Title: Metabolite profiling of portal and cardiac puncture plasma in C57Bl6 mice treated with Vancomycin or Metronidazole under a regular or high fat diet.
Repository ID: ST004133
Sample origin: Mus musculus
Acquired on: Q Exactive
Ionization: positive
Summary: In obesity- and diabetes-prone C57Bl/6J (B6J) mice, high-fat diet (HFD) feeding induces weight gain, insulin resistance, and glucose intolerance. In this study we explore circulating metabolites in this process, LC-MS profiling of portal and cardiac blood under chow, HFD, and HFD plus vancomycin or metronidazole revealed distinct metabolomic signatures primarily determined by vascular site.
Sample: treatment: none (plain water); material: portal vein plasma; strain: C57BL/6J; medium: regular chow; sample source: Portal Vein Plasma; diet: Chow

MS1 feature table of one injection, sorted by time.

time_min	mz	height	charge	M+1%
1.95	131.533	2.3e5	-	-
1.95	198.148	2.1e5	-	-
1.95	427.322	2.0e5	-	-
1.95	202.143	1.9e5	-	-
1.96	304.297	4.7e5	-	-
1.96	274.199	4.2e5	-	-
1.96	550.625	1.8e5	-	-
1.96	83.060	8.6e5	-	-
1.96	332.328	3.3e5	1	23
1.96	224.184	3.1e5	-	-
1.96	683.127	2.6e5	-	-
1.96	259.188	1.7e5	-	-
1.96	105.090	3.9e5	-	-
1.96	230.145	3.1e5	-	-
1.96	130.049	2.6e5	-	-
1.96	73.064	2.4e5	-	-
1.96	130.158	1.7e5	-	-
1.97	207.158	2.3e6	1	11
1.97	448.048	5.0e5	-	-
1.97	269.184	4.2e5	-	-
1.97	261.131	3.8e5	-	-
1.97	682.121	3.7e5	-	-
1.97	262.178	3.3e5	-	-
1.97	131.117	2.1e5	-	-
1.97	133.085	2.0e5	-	-
1.97	102.091	1.9e5	-	-
1.97	261.088	1.7e5	-	-
1.98	244.062	1.2e6	1	11
1.98	274.076	1.0e6	1	10
1.98	286.210	7.4e5	1	13
1.98	283.173	4.5e5	1	14
1.98	87.080	4.4e5	-	-
1.98	140.106	3.9e5	-	-
1.98	131.106	3.7e5	-	-
1.98	344.225	2.7e5	-	-
1.98	89.059	2.3e5	-	-
1.98	503.048	2.0e5	-	-
1.98	285.088	1.9e5	-	-
1.98	113.034	1.8e5	-	-
1.98	461.855	3.7e5	-	-
